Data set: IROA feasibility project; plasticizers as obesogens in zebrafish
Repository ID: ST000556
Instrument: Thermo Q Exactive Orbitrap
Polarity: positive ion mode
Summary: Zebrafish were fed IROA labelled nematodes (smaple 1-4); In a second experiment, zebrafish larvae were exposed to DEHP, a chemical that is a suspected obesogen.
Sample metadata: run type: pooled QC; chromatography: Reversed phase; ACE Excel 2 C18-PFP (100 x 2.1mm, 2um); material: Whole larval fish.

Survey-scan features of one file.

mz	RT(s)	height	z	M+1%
157.020	108	9.4e5	2	12
154.518	108	4.9e6	-	-
145.513	108	4.7e6	-	-
287.980	108	5.0e5	1	14
155.020	109	4.1e5	-	-
219.994	109	4.9e5	-	-
146.014	109	4.9e5	-	-
212.509	109	1.6e6	2	25
423.007	109	9.5e5	-	-
136.508	109	7.7e5	-	-
428.978	109	3.3e5	-	-
215.015	110	7.1e7	1	7
210.060	110	5.4e7	1	6
221.036	110	6.3e6	-	-
83.060	110	1.5e6	1	5
226.055	110	6.5e5	1	4
224.076	110	6.1e5	1	9
615.033	110	5.2e5	1	19
116.024	110	3.9e5	-	-
129.018	110	6.1e7	1	6
147.029	110	2.7e7	1	6
175.024	110	2.6e7	1	7
193.034	110	1.5e7	1	6
308.020	110	1.2e7	2	21
139.003	110	1.1e7	1	7
157.013	110	1.1e7	1	7
212.007	110	1.1e7	-	-
238.092	110	5.4e6	1	9
134.035	110	5.0e6	-	-
407.041	110	4.8e6	1	13
216.081	110	4.1e6	-	-
111.008	110	4.1e6	1	5
152.046	110	2.6e6	-	-
181.043	110	2.2e6	-	-
230.990	110	1.5e6	-	-
199.054	110	1.3e6	-	-
145.023	110	9.9e5	-	-
163.033	110	8.6e5	-	-
244.112	110	4.7e5	-	-
87.007	110	4.1e5	-	-
253.066	110	3.9e5	-	-
437.970	110	5.7e5	-	-
438.980	111	8.4e5	1	18
413.062	111	8.4e5	1	6
189.004	111	5.4e5	-	-
311.031	111	2.9e6	1	7
166.026	111	7.3e5	-	-
311.531	111	4.6e5	2	46
409.018	111	4.2e5	-	-
122.510	112	7.4e5	-	-
157.528	112	4.6e5	-	-
131.515	112	4.5e5	-	-
148.523	112	4.4e5	-	-
276.986	113	3.7e5	1	9
139.982	118	9.1e5	-	-
128.019	120	3.4e5	-	-
116.053	122	6.7e5	1	4
182.985	122	1.2e6	-	-
99.531	123	3.9e6	-	-
159.969	126	1.2e6	1	3
88.023	127	1.8e6	-	-
84.960	127	5.4e5	-	-
125.986	127	2.1e6	-	-
158.961	127	4.9e5	-	-
143.996	128	1.1e6	-	-
102.034	128	3.3e5	-	-
90.526	129	5.4e6	-	-
70.013	129	4.0e5	-	-
91.027	129	3.9e5	-	-
150.007	131	1.3e6	2	13
83.061	131	1.1e6	1	8
140.068	131	8.5e5	-	-
191.022	131	5.4e5	-	-
269.045	132	5.1e5	-	-
81.000	132	3.4e5	-	-
123.047	132	6.0e6	-	-
299.006	132	2.5e6	-	-
203.542	132	5.9e5	-	-
85.011	132	7.3e5	-	-
134.032	132	6.6e5	-	-
125.043	132	3.2e5	-	-
289.003	132	1.1e6	1	17
227.076	132	5.5e5	-	-
143.520	132	4.3e5	-	-
129.055	132	3.6e5	-	-
105.037	132	4.3e8	1	5
87.026	132	1.2e7	1	5
160.994	132	1.2e6	-	-
144.017	132	1.1e6	-	-
297.998	132	8.3e5	-	-
77.005	132	7.1e5	-	-
301.005	132	3.8e5	-	-
145.029	133	9.1e7	1	4
142.021	133	4.6e7	-	-
132.102	133	1.4e7	1	7
143.019	133	4.7e6	-	-
203.041	133	4.2e6	-	-
142.522	133	4.2e6	-	-
140.073	133	4.1e6	-	-
106.036	133	3.6e6	-	-
329.038	133	2.5e6	-	-
86.096	133	1.2e6	1	5
151.007	133	6.2e5	-	-
179.004	133	5.7e5	-	-
161.024	133	4.9e5	-	-
161.003	133	4.7e5	-	-
149.027	133	4.4e5	-	-
194.977	133	3.7e5	-	-
139.042	133	6.3e5	-	-
152.005	133	3.6e5	-	-
204.037	133	5.2e5	-	-
101.514	134	7.6e5	-	-
206.999	135	1.5e6	-	-
105.066	135	1.0e6	-	-
110.519	135	6.9e6	1	1
222.972	135	9.2e5	1	7
99.011	135	8.2e5	-	-
119.524	135	1.1e6	-	-
111.021	135	4.4e5	-	-
122.027	135	6.3e5	-	-
111.517	135	3.7e5	-	-
102.034	140	4.6e5	-	-
142.164	149	2.0e7	1	6
141.158	149	2.4e6	-	-
141.958	149	2.1e6	-	-
96.159	149	1.0e6	1	6
79.018	150	2.0e6	-	-
83.060	151	6.5e5	1	6
132.102	151	1.4e7	1	7
138.122	151	3.8e7	1	0
91.113	151	3.0e6	-	-
137.119	151	9.9e5	-	-
86.096	151	9.1e5	1	6
128.019	155	4.0e5	-	-
83.022	193	3.8e5	-	-
182.081	203	5.2e6	1	10
171.075	203	1.1e6	1	4
142.096	203	6.5e5	-	-
165.054	203	5.4e5	1	9
188.101	203	1.3e7	1	3
139.982	206	1.0e6	1	1
144.065	224	1.4e6	-	-
88.023	291	2.2e6	-	-
84.960	292	7.8e5	-	-
159.969	299	1.4e6	-	-
143.996	299	1.3e6	-	-
102.970	314	5.3e5	-	-
83.022	321	4.0e5	-	-
182.985	346	1.3e6	-	-
90.055	362	4.9e5	1	4
162.998	375	6.6e5	-	-
171.103	376	1.9e6	-	-
172.106	376	4.8e7	1	3
166.086	376	2.0e7	1	10
126.101	376	6.8e6	1	2
120.081	376	3.2e6	1	9
102.128	376	4.4e5	1	7
83.060	376	2.3e6	1	5
122.547	385	4.6e5	-	-
189.055	388	4.2e6	1	6
149.063	388	1.3e6	1	6
208.099	390	4.0e5	1	9
230.082	390	3.8e5	1	9
194.118	398	9.1e5	-	-
137.009	398	1.1e6	1	4
98.512	404	1.7e6	-	-
70.013	409	7.1e5	-	-
170.015	413	1.4e6	2	12
173.024	413	1.0e6	1	6
113.009	413	7.3e5	-	-
125.514	413	4.1e5	-	-
105.037	413	6.7e7	1	5
124.517	413	8.1e6	1	1
136.025	413	2.8e6	1	1
87.026	413	1.9e6	1	4
83.061	413	1.9e6	1	6
133.522	413	4.1e5	-	-
249.958	413	3.8e5	-	-
234.994	413	2.8e6	1	7
133.032	413	1.2e6	1	5
115.512	413	1.2e6	-	-
106.036	413	5.4e5	-	-
73.028	413	3.9e5	1	5
125.019	413	6.0e5	-	-
122.547	418	6.7e5	-	-
82.537	420	5.4e5	-	-
122.547	423	5.9e5	-	-
114.091	425	8.1e5	1	8
105.037	437	2.4e6	1	4
314.089	437	7.6e5	1	11
188.522	437	6.8e5	2	12
319.044	437	5.5e5	1	11
177.014	437	3.7e5	-	-
140.068	441	9.2e5	1	5
105.037	441	2.9e6	1	4
188.522	441	1.3e6	2	14
314.089	441	1.3e6	1	12
177.014	441	9.3e5	2	11
319.044	441	6.9e5	1	13
150.127	443	1.3e6	1	10
205.033	444	1.5e6	1	6
99.513	448	3.4e5	-	-
171.099	455	1.3e6	1	8
149.117	456	8.2e5	-	-
70.012	456	8.8e5	-	-
81.521	457	1.9e6	-	-
230.097	459	4.0e6	1	18
246.073	459	3.7e5	-	-
415.224	459	7.3e5	1	40
193.100	459	3.5e5	-	-
190.083	459	1.3e6	-	-
132.077	459	7.2e5	1	7
134.093	459	5.6e5	-	-
216.133	459	3.6e8	1	0
208.116	459	1.8e8	1	18
199.108	459	8.8e7	1	0
191.089	459	4.5e7	1	13
205.097	459	2.1e7	1	13
198.104	459	8.1e6	-	-
207.110	459	5.4e6	-	-
431.259	459	2.9e6	-	-
423.243	459	2.8e6	1	20
118.086	459	2.5e6	1	6
217.130	459	2.2e6	-	-
167.012	459	1.9e6	-	-
155.090	459	1.5e6	-	-
214.127	459	1.4e6	-	-
141.111	459	1.2e6	-	-
162.110	459	9.9e5	1	6
147.066	459	7.7e5	1	4
254.089	459	7.7e5	-	-
237.113	459	6.9e5	-	-
430.258	459	5.1e5	-	-
300.086	459	4.4e5	-	-
147.099	459	4.2e5	-	-
119.071	459	4.1e5	-	-
153.105	459	4.0e5	-	-
232.130	459	3.6e5	-	-
148.057	459	3.6e5	-	-
420.224	459	3.5e5	-	-
215.130	460	3.2e7	-	-
238.115	460	8.3e6	-	-
188.070	460	5.6e6	1	12
169.125	460	2.0e6	-	-
139.095	460	1.9e6	-	-
126.092	460	9.1e5	-	-
154.114	460	5.9e5	-	-
227.079	460	4.7e5	-	-
76.030	460	4.3e5	-	-
197.102	460	3.6e5	-	-
181.097	460	3.3e5	-	-
125.986	460	2.8e6	-	-
125.083	460	5.7e5	-	-
170.109	460	5.6e5	-	-
157.063	460	5.4e5	-	-
70.012	460	9.6e5	-	-
83.060	460	5.9e6	1	6
79.018	461	1.5e6	-	-
111.039	461	2.8e6	-	-
158.961	461	9.4e5	-	-
100.033	461	5.5e5	-	-
145.035	461	3.7e5	-	-
130.966	461	3.5e5	-	-
99.531	461	7.2e6	1	0
249.059	471	1.5e6	1	9
130.159	472	6.7e5	1	7
70.012	473	7.9e5	-	-
171.992	474	4.9e5	-	-
198.106	474	3.8e7	1	9
180.070	474	1.3e6	2	16
140.068	474	1.1e6	1	5
168.562	474	1.1e6	2	14
83.061	474	2.3e6	1	6
70.013	478	8.4e5	-	-
216.138	478	5.0e5	1	13
220.116	488	8.9e5	1	15
217.097	488	3.7e5	1	14
228.133	488	1.7e6	1	1
70.013	493	8.4e5	-	-
231.113	496	5.4e5	1	15
81.521	500	2.3e6	-	-
81.521	508	2.5e6	-	-
81.521	509	2.4e6	-	-
138.013	511	4.3e6	-	-
213.018	511	6.0e5	1	8
150.023	511	4.4e5	2	14
134.045	511	4.5e7	1	4
178.035	511	7.2e6	1	6
256.079	511	6.8e6	1	10
149.521	511	4.3e6	1	1
83.061	511	2.9e6	1	5
116.034	511	2.8e6	1	5
132.029	511	2.1e6	1	5
88.039	511	1.9e6	1	4
160.024	511	1.6e6	1	6
197.007	511	1.4e6	1	3
129.007	511	1.0e6	-	-
74.023	511	5.4e5	-	-
200.017	511	5.2e5	1	6
127.526	511	4.9e5	-	-
175.013	511	4.6e5	2	11
116.018	511	4.1e5	-	-
147.018	511	3.9e5	-	-
88.023	512	3.7e5	-	-
70.013	514	8.2e5	-	-
245.128	514	4.5e5	1	13
81.521	515	2.5e6	-	-
82.537	517	5.0e5	-	-
79.018	518	5.9e5	-	-
79.018	520	5.8e5	-	-
149.045	520	3.9e5	-	-
167.083	523	1.1e6	1	7
90.526	525	1.5e7	-	-
81.521	525	2.6e6	-	-
70.013	525	8.4e5	-	-
208.190	527	4.3e5	1	10
163.132	528	8.3e6	1	9
185.115	528	7.0e6	1	8
107.070	528	9.6e5	1	5
180.159	528	9.2e5	1	9
79.018	528	6.5e5	-	-
81.521	530	2.6e6	-	-
79.018	533	5.7e5	-	-
91.027	536	9.2e5	-	-
239.088	536	3.6e5	1	11
81.521	537	2.6e6	-	-
81.521	539	2.7e6	-	-
92.522	540	3.8e5	-	-
81.521	544	2.6e6	-	-
70.013	544	8.2e5	-	-
81.521	545	2.7e6	-	-
133.032	545	4.4e5	1	6
81.521	546	2.7e6	-	-
81.521	550	2.7e6	-	-
171.102	554	5.4e5	1	12
155.059	554	4.5e5	2	14
189.112	554	3.6e5	1	10
81.521	555	2.9e6	-	-
110.020	555	1.5e6	-	-
79.018	556	5.1e5	-	-
183.077	561	3.8e5	1	7
191.127	562	3.6e6	1	10
208.154	562	8.0e5	1	10
236.185	562	3.2e5	1	13
213.109	562	3.0e6	1	9
101.060	562	1.3e6	-	-
131.106	562	5.3e5	1	8
81.521	564	2.7e6	-	-
79.018	565	5.0e5	-	-
81.521	575	2.9e6	-	-
70.013	575	7.6e5	-	-
218.211	576	9.4e5	1	14
81.521	580	2.9e6	-	-
81.521	582	2.9e6	-	-
79.018	584	4.6e5	-	-
81.521	585	2.9e6	-	-
233.078	587	4.0e5	1	12
81.521	590	3.0e6	-	-
79.018	591	4.2e5	-	-
81.521	593	2.8e6	-	-
111.020	594	7.5e5	-	-
81.521	599	3.0e6	-	-
81.521	608	2.9e6	-	-
81.521	612	2.9e6	-	-
102.535	612	1.5e6	-	-
81.521	614	2.9e6	-	-
81.521	616	2.9e6	-	-
94.045	617	7.2e5	-	-
102.034	621	1.8e7	-	-
104.030	621	4.6e5	-	-
70.013	626	6.6e5	-	-
70.013	629	6.6e5	-	-
427.264	629	4.3e5	1	24
244.190	635	4.0e5	1	13
427.264	636	7.1e5	1	21
227.164	639	6.3e5	1	14
70.013	647	6.0e5	-	-
70.013	649	5.7e5	-	-
79.018	653	3.7e5	-	-
126.554	653	2.5e6	1	1
130.086	653	3.8e7	1	6
132.102	653	2.1e7	1	6
176.092	653	1.1e7	1	8
254.135	653	1.7e6	1	13
112.076	653	1.5e6	1	6
147.068	653	1.4e6	1	1
86.096	653	1.3e6	1	6
124.052	653	4.9e5	-	-
169.063	653	3.9e5	2	13
115.047	653	3.4e5	-	-
83.060	654	3.7e6	1	6
135.559	654	2.9e6	1	1
158.081	654	2.2e6	1	7
507.266	654	6.4e5	1	23
215.578	654	3.8e5	2	17
276.117	654	3.8e5	1	13
199.108	654	3.3e5	1	11
111.039	654	2.8e6	1	0
79.018	654	3.6e5	-	-
140.068	655	9.4e5	-	-
